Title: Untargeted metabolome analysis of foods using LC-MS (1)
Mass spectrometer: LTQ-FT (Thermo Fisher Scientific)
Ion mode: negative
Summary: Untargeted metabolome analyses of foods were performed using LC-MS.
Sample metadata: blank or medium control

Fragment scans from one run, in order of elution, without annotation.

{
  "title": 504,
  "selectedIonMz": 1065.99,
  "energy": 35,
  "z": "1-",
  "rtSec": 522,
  "peak_mz": [1034.54, 905.86, 805.76],
  "height": [8, 100, 3]
}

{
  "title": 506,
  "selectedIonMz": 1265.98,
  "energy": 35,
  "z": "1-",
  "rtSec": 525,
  "peak_mz": [1238.86, 1106.03, 1006.27],
  "height": [15, 100, 9]
}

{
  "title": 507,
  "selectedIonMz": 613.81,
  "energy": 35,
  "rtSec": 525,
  "peak_mz": [605.63, 596.53, 595.45, 590.36, 578.38, 572.26, 567.73, 525.90, 525.26, 523.86, 292.87],
  "height": [68, 23, 42, 29, 84, 69, 43, 25, 100, 22, 15]
}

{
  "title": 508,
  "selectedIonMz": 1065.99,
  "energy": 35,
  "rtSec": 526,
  "peak_mz": [1047.67, 906.05],
  "height": [3, 100]
}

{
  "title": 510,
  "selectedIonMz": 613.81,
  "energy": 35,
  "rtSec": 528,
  "peak_mz": [591.37, 590.28, 581.98, 579.23, 576.99, 570.40, 569.46, 568.25, 550.03, 541.55, 526.06, 525.35, 468.06, 377.98],
  "height": [51, 70, 53, 52, 43, 15, 48, 100, 37, 70, 26, 16, 18, 32]
}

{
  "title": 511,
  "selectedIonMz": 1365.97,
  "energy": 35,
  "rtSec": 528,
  "peak_mz": [1206.13],
  "height": [100]
}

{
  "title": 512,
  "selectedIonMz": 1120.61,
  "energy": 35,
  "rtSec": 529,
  "peak_mz": [1025.69],
  "height": [100]
}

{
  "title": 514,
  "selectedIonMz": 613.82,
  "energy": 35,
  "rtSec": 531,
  "peak_mz": [613.56, 604.35, 595.98, 592.78, 590.35, 568.02, 557.83, 551.81, 495.34],
  "height": [10, 3, 13, 19, 100, 20, 9, 3, 5]
}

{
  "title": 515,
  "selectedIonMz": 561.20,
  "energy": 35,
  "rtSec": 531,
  "peak_mz": [558.99, 544.00, 542.60, 517.58, 514.76, 499.80, 486.83, 419.28, 370.16],
  "height": [12, 12, 79, 32, 79, 12, 100, 58, 17]
}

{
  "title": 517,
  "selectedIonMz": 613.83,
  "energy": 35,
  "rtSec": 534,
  "peak_mz": [604.36, 595.54, 567.87, 536.96],
  "height": [29, 73, 100, 63]
}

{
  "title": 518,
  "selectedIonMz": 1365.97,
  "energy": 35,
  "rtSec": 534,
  "peak_mz": [1329.73, 1206.19],
  "height": [34, 100]
}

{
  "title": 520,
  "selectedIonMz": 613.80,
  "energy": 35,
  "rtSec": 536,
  "peak_mz": [591.74, 567.54, 551.08, 539.88, 539.24, 523.86, 515.64, 493.95, 468.15],
  "height": [100, 80, 29, 42, 57, 46, 84, 55, 47]
}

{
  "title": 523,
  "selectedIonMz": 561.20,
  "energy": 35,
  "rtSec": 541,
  "peak_mz": [543.72, 538.18, 534.92, 516.97, 515.02, 499.81, 498.89, 492.89, 415.19],
  "height": [35, 57, 47, 52, 100, 27, 12, 10, 18]
}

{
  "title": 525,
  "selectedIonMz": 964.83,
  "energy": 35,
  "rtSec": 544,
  "peak_mz": [937.33, 918.38, 874.45],
  "height": [100, 83, 38]
}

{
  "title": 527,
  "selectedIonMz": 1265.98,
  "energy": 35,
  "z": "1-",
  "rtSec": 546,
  "peak_mz": [1106.14, 1006.29],
  "height": [100, 15]
}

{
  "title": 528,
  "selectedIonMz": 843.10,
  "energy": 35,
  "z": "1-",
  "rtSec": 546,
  "peak_mz": [829.51, 821.96, 800.56, 690.70, 557.92],
  "height": [18, 100, 31, 13, 8]
}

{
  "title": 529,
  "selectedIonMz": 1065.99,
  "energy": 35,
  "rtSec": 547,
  "peak_mz": [906.06],
  "height": [100]
}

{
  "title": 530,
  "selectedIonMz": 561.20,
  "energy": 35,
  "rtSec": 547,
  "peak_mz": [552.18, 548.54, 542.58, 538.61, 534.84, 527.81, 517.77, 516.73, 515.07, 498.78, 474.11, 473.44, 446.30, 427.17],
  "height": [15, 33, 38, 100, 20, 41, 24, 18, 40, 19, 14, 14, 15, 20]
}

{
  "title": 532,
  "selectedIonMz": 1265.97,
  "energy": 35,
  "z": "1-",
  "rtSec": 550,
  "peak_mz": [1266.11, 1106.09, 1006.18],
  "height": [12, 100, 23]
}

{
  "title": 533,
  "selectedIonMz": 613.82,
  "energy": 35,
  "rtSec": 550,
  "peak_mz": [592.84, 592.18, 590.29, 581.71, 575.72, 569.90, 567.86, 540.91, 523.81, 479.46],
  "height": [50, 14, 23, 46, 100, 49, 44, 87, 29, 81]
}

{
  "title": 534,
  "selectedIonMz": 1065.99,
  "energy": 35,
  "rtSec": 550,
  "peak_mz": [905.98],
  "height": [100]
}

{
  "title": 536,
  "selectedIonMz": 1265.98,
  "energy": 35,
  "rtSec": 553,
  "peak_mz": [1106.03, 1005.98],
  "height": [100, 16]
}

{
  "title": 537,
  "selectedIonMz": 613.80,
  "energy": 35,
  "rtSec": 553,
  "peak_mz": [595.82, 591.26, 590.36, 570.86, 569.80, 540.81, 540.14, 529.96, 507.70, 467.91, 374.75, 283.13],
  "height": [16, 35, 23, 16, 100, 50, 21, 31, 14, 16, 17, 8]
}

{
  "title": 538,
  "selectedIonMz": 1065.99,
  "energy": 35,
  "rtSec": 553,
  "peak_mz": [906.60, 905.99],
  "height": [4, 100]
}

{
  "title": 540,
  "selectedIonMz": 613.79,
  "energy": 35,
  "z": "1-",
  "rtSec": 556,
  "peak_mz": [590.23, 583.56, 582.64, 571.01, 569.83, 567.03, 551.82, 512.73, 481.51],
  "height": [47, 30, 89, 100, 20, 64, 49, 23, 53]
}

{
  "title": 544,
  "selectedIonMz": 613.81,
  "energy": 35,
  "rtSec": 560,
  "peak_mz": [581.61, 570.70, 569.66, 568.38, 540.33, 523.92, 369.49],
  "height": [100, 81, 18, 46, 36, 38, 51]
}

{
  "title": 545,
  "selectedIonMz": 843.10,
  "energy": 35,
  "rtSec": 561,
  "peak_mz": [824.59, 812.65, 805.64, 796.85, 778.84, 774.61, 769.69, 768.84, 679.54, 551.99],
  "height": [100, 59, 33, 67, 14, 36, 91, 52, 11, 71]
}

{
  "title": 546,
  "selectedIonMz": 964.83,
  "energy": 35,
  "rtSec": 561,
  "peak_mz": [920.59, 896.69, 880.96, 859.25, 345.16],
  "height": [100, 77, 61, 98, 83]
}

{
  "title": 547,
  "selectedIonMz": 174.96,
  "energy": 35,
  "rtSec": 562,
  "peak_mz": [157.02, 146.93, 130.84],
  "height": [4, 20, 100]
}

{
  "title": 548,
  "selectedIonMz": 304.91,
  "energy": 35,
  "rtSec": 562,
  "peak_mz": [287.00, 276.74, 269.00, 261.06, 259.08, 211.10, 174.92, 144.91],
  "height": [19, 3, 8, 31, 27, 4, 100, 5]
}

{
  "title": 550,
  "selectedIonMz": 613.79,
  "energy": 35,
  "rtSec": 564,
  "peak_mz": [613.96, 604.98, 596.20, 584.78, 567.60, 545.81, 541.55, 523.88, 468.03],
  "height": [53, 100, 51, 64, 65, 70, 47, 36, 76]
}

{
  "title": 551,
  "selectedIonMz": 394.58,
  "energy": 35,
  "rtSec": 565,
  "peak_mz": [376.33, 367.01, 348.81, 347.88, 336.94, 321.03],
  "height": [53, 67, 29, 100, 23, 82]
}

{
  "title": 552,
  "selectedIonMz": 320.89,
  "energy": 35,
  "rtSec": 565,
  "peak_mz": [321.01, 305.89, 302.98, 276.94, 275.78, 274.96, 260.26, 174.96],
  "height": [4, 3, 5, 100, 2, 4, 3, 25]
}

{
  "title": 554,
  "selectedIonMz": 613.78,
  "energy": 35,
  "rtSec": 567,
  "peak_mz": [606.77, 591.02, 590.20, 585.96, 572.22, 569.91, 567.77, 525.65],
  "height": [13, 44, 100, 4, 16, 8, 3, 5]
}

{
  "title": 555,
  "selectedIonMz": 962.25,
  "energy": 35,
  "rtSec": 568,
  "peak_mz": [943.61, 938.90, 930.57, 915.31, 816.76],
  "height": [27, 100, 88, 10, 10]
}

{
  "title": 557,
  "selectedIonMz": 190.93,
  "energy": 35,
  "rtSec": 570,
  "peak_mz": [146.81],
  "height": [100]
}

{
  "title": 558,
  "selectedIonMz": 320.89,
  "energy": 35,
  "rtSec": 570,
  "peak_mz": [302.88, 276.91, 274.76, 174.97],
  "height": [5, 100, 9, 52]
}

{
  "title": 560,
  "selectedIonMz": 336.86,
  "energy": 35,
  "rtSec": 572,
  "peak_mz": [293.99, 292.83, 262.93, 190.94, 146.99],
  "height": [2, 100, 4, 82, 9]
}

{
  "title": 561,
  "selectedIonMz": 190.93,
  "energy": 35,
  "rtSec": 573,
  "peak_mz": [146.84],
  "height": [100]
}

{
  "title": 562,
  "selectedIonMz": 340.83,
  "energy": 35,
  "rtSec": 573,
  "peak_mz": [322.92, 313.07, 312.38, 296.87, 294.81, 250.97],
  "height": [37, 9, 4, 100, 33, 4]
}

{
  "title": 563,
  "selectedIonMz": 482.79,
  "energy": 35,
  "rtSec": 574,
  "peak_mz": [464.83, 459.48, 438.81, 436.80, 392.74, 336.90, 190.90],
  "height": [3, 3, 21, 7, 2, 100, 3]
}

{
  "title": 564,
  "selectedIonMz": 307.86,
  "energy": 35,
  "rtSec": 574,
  "peak_mz": [289.92, 289.20, 263.82, 260.99],
  "height": [3, 3, 100, 4]
}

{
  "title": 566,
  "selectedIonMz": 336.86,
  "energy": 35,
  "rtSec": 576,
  "peak_mz": [322.07, 319.48, 315.32, 292.86, 290.90, 274.82, 269.36, 262.71, 190.91, 146.73],
  "height": [6, 9, 7, 100, 23, 7, 10, 15, 59, 11]
}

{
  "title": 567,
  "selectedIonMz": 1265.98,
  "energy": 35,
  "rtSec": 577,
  "peak_mz": [1219.30, 1105.88],
  "height": [30, 100]
}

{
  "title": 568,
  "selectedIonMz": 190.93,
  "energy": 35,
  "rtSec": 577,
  "peak_mz": [146.93, 102.83],
  "height": [100, 2]
}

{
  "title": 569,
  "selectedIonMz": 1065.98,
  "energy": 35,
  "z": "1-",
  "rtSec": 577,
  "peak_mz": [1043.02, 1021.37, 965.47, 919.75, 906.00, 469.96],
  "height": [5, 3, 6, 9, 100, 3]
}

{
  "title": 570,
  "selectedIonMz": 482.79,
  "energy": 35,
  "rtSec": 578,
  "peak_mz": [474.05, 468.74, 464.89, 461.27, 460.56, 459.62, 452.34, 451.64, 442.02, 438.88, 437.00, 408.94, 392.83],
  "height": [52, 22, 19, 26, 5, 59, 16, 46, 9, 17, 100, 6, 51]
}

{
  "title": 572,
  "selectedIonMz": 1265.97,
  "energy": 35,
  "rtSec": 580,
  "peak_mz": [1245.94, 1106.18, 1006.09],
  "height": [14, 100, 24]
}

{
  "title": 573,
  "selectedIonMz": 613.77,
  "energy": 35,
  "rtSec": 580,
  "peak_mz": [603.47, 595.28, 590.49, 567.80, 560.32, 544.60, 520.23, 512.79, 305.09],
  "height": [58, 24, 100, 26, 9, 7, 10, 13, 11]
}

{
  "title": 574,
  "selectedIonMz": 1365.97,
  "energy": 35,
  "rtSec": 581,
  "peak_mz": [838.45],
  "height": [100]
}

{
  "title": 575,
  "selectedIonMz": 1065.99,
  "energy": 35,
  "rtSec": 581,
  "peak_mz": [1049.84, 1019.11, 906.12, 847.97, 806.27],
  "height": [4, 4, 100, 6, 5]
}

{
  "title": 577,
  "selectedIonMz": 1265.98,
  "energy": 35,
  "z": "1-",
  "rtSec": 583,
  "peak_mz": [1222.20, 1106.26, 1006.06, 930.05],
  "height": [55, 100, 47, 8]
}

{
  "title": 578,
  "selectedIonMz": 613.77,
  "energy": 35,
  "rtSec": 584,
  "peak_mz": [605.24, 604.34, 595.70, 591.71, 590.85, 572.16, 569.88, 567.83, 555.00, 549.91, 540.27, 325.03],
  "height": [64, 100, 33, 18, 83, 19, 41, 38, 11, 37, 28, 20]
}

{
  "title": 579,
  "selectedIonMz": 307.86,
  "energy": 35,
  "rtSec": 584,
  "peak_mz": [288.99, 278.12, 263.78, 262.16, 260.89, 240.95, 235.88, 226.05, 220.02, 186.06],
  "height": [4, 2, 100, 4, 8, 3, 6, 2, 4, 4]
}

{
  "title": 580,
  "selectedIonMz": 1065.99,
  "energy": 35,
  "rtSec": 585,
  "peak_mz": [978.89, 906.08, 805.90, 693.79],
  "height": [4, 100, 10, 2]
}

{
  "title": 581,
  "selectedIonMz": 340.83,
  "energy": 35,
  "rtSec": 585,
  "peak_mz": [322.94, 313.69, 312.81, 296.97, 294.90],
  "height": [67, 3, 4, 100, 42]
}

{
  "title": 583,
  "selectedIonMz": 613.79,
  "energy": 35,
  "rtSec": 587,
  "peak_mz": [591.54, 590.87, 569.00, 549.71, 545.77, 526.09, 523.86, 467.96, 389.23, 308.13],
  "height": [100, 69, 38, 28, 23, 35, 19, 18, 11, 12]
}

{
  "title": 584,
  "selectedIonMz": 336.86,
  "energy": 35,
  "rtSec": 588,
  "peak_mz": [318.94, 292.93, 290.97, 262.87, 190.88, 146.87],
  "height": [3, 87, 10, 9, 100, 18]
}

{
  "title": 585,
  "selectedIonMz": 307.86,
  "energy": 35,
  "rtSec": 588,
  "peak_mz": [289.25, 263.85, 262.23, 261.12, 217.94],
  "height": [6, 100, 4, 2, 5]
}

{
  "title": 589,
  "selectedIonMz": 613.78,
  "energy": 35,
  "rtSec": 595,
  "peak_mz": [604.34, 596.05, 592.24, 591.42, 577.67, 545.86, 540.07, 526.00, 484.06],
  "height": [100, 81, 83, 63, 22, 16, 55, 63, 30]
}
